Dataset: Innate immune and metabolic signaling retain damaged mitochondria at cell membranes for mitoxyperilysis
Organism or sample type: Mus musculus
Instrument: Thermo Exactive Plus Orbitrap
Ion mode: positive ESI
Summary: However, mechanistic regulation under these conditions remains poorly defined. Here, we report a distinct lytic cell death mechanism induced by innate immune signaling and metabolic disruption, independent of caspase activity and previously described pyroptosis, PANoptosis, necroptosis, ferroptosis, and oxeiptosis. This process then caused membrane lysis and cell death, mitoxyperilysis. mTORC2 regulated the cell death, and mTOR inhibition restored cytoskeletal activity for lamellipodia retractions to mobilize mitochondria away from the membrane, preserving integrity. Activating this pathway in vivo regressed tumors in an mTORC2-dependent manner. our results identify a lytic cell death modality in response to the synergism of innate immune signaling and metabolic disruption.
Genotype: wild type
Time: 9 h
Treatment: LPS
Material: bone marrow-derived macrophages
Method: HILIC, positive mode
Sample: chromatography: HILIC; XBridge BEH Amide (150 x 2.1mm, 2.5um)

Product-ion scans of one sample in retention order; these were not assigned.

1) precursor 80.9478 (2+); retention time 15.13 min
50.034 / 1;
51.217 / 1;
53.310 / 1;
57.103 / 1;
62.874 / 1;
64.228 / 1;
64.409 / 1;
65.059 / 1;
71.234 / 1;
75.132 / 1;
80.948 / 100;
84.778 / 1;
94.963 / 1;
97.324 / 1;
98.449 / 1

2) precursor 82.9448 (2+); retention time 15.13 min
51.248 / 1;
56.743 / 1;
58.120 / 1;
66.972 / 1;
74.438 / 1;
75.810 / 1;
77.203 / 1;
78.352 / 1;
79.819 / 1;
82.945 / 100;
92.724 / 1;
93.227 / 1

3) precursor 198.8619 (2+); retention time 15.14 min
80.948 / 100;
82.945 / 54

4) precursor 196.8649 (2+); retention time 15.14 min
80.948 / 100

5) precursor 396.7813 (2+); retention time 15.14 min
80.948 / 100;
82.945 / 26;
104.992 / 7;
138.906 / 8;
140.904 / 5;
198.862 / 3

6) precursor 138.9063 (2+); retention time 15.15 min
80.948 / 100

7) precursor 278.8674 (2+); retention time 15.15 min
80.948 / 100;
104.992 / 8

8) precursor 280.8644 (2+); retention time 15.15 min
80.948 / 100;
82.945 / 49;
104.992 / 9

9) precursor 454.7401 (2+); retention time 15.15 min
80.948 / 100;
82.945 / 20;
104.992 / 8;
138.906 / 8;
140.904 / 5;
196.865 / 6;
198.862 / 6;
220.909 / 5

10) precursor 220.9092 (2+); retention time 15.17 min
80.948 / 100;
104.992 / 5

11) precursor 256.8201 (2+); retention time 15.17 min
80.948 / 100;
82.945 / 36

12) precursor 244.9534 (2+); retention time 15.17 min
80.948 / 100;
104.992 / 45

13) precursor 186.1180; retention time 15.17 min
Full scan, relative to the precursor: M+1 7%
62.893 / 1;
93.079 / 1;
95.042 / 1;
105.965 / 1;
116.097 / 1;
186.118 / 100

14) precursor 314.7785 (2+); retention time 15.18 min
80.948 / 100;
82.945 / 26;
138.907 / 5

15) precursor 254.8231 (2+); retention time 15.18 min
80.948 / 100;
138.906 / 3

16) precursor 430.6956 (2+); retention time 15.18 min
80.948 / 100;
82.945 / 17;
138.906 / 13;
140.904 / 5;
196.865 / 8;
198.862 / 6

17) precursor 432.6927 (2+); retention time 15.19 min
80.948 / 100;
82.945 / 42;
104.992 / 6;
138.906 / 9;
140.904 / 10;
196.865 / 5;
198.862 / 10

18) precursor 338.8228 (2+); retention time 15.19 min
80.948 / 100;
82.945 / 35;
104.992 / 10;
138.906 / 3;
140.904 / 3

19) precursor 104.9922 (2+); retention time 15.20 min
52.693 / 71;
53.451 / 72;
53.661 / 79;
55.844 / 75;
61.340 / 95;
63.406 / 87;
75.084 / 75;
76.736 / 85;
83.137 / 79;
113.595 / 93;
114.087 / 93;
115.102 / 100

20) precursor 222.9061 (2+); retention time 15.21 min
80.948 / 100;
82.945 / 97;
104.992 / 11

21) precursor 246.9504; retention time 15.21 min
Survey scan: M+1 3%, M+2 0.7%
82.945 / 100;
104.992 / 47

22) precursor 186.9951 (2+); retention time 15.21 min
104.992 / 100

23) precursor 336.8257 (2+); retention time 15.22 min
80.948 / 100;
104.992 / 9;
138.907 / 5

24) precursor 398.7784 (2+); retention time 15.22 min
80.948 / 100;
82.945 / 67;
104.992 / 7;
138.906 / 5;
140.904 / 10;
198.862 / 4

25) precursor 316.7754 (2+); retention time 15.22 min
80.948 / 100;
82.945 / 68;
140.904 / 7

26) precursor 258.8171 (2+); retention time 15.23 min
80.948 / 100;
82.945 / 100;
140.904 / 5

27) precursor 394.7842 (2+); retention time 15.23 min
80.948 / 100;
104.992 / 7;
138.906 / 10;
196.865 / 4;
220.909 / 3

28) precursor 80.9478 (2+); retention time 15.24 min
53.397 / 1;
62.900 / 1;
65.819 / 1;
67.717 / 1;
79.399 / 1;
80.948 / 100;
94.267 / 1

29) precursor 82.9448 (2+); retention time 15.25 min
52.181 / 1;
60.114 / 1;
63.220 / 1;
64.506 / 1;
66.297 / 1;
67.417 / 1;
73.484 / 1;
76.278 / 1;
82.945 / 100;
87.068 / 1;
90.371 / 1;
91.325 / 1;
95.693 / 1;
100.185 / 1;
103.847 / 1

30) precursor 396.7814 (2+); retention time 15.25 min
80.948 / 100;
82.945 / 27;
104.992 / 8;
138.906 / 7;
140.904 / 5;
198.862 / 3

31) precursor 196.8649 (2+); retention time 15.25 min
80.948 / 100

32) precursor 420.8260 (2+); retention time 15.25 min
80.948 / 100;
82.945 / 34;
104.992 / 32;
138.906 / 3;
140.904 / 3;
186.995 / 3;
220.909 / 4;
222.906 / 3

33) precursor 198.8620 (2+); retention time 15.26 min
80.948 / 100;
82.945 / 51;
116.972 / 5;
175.985 / 4

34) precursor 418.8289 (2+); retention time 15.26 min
80.948 / 100;
104.992 / 38;
138.907 / 5;
186.995 / 4;
220.909 / 5

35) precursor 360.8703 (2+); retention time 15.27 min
80.948 / 100;
104.992 / 57

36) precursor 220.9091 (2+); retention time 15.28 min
80.948 / 100;
104.992 / 5

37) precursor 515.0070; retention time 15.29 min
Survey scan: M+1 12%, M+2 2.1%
104.992 / 100;
186.995 / 68;
268.998 / 4

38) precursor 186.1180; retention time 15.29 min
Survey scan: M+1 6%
63.081 / 1;
69.936 / 1;
79.913 / 1;
119.945 / 1;
186.118 / 100

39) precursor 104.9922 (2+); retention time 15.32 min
54.104 / 48;
73.467 / 54;
73.481 / 54;
79.970 / 57;
82.224 / 49;
90.613 / 52;
91.622 / 100;
98.291 / 59;
98.599 / 49;
104.992 / 91;
108.345 / 52;
112.516 / 52;
119.359 / 59;
123.674 / 60

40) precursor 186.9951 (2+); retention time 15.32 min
104.992 / 100

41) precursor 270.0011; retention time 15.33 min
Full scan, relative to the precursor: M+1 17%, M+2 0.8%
104.992 / 100;
105.996 / 51

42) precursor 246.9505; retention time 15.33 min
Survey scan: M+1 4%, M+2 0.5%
82.945 / 100;
104.992 / 43

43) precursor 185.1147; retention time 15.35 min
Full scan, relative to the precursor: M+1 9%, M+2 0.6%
59.075 / 1;
77.079 / 1;
88.975 / 1;
89.880 / 1;
110.897 / 1;
113.010 / 1;
140.163 / 1;
177.830 / 1;
185.115 / 100

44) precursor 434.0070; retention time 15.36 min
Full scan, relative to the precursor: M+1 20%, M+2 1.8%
104.992 / 100;
105.996 / 23;
186.995 / 16;
187.999 / 10

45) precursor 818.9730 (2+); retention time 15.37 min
80.948 / 19;
104.992 / 59;
162.951 / 5;
186.995 / 100;
244.954 / 48;
268.998 / 59

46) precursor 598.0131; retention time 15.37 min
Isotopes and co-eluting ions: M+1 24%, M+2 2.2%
104.992 / 100;
105.996 / 17;
186.995 / 78;
187.999 / 30;
268.998 / 7;
270.001 / 6

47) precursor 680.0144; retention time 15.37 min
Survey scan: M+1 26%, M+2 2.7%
104.992 / 67;
105.996 / 9;
186.995 / 100;
187.999 / 32;
268.998 / 26;
270.001 / 15

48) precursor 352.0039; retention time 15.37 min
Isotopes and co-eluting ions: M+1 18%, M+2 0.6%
104.992 / 100;
105.996 / 33;
186.995 / 8;
187.999 / 7

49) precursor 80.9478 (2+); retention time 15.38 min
50.395 / 1;
51.045 / 1;
51.912 / 1;
52.575 / 1;
53.102 / 1;
55.900 / 1;
56.345 / 1;
58.817 / 1;
64.245 / 1;
67.264 / 1;
70.870 / 1;
80.948 / 100;
83.270 / 1;
85.931 / 1;
90.574 / 1;
95.579 / 1;
96.352 / 1

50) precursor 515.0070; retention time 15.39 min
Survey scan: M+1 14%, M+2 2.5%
104.992 / 100;
186.995 / 69;
268.998 / 4

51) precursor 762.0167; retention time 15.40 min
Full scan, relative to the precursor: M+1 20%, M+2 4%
104.992 / 65;
105.996 / 7;
186.995 / 100;
187.999 / 26;
268.998 / 36;
270.001 / 15
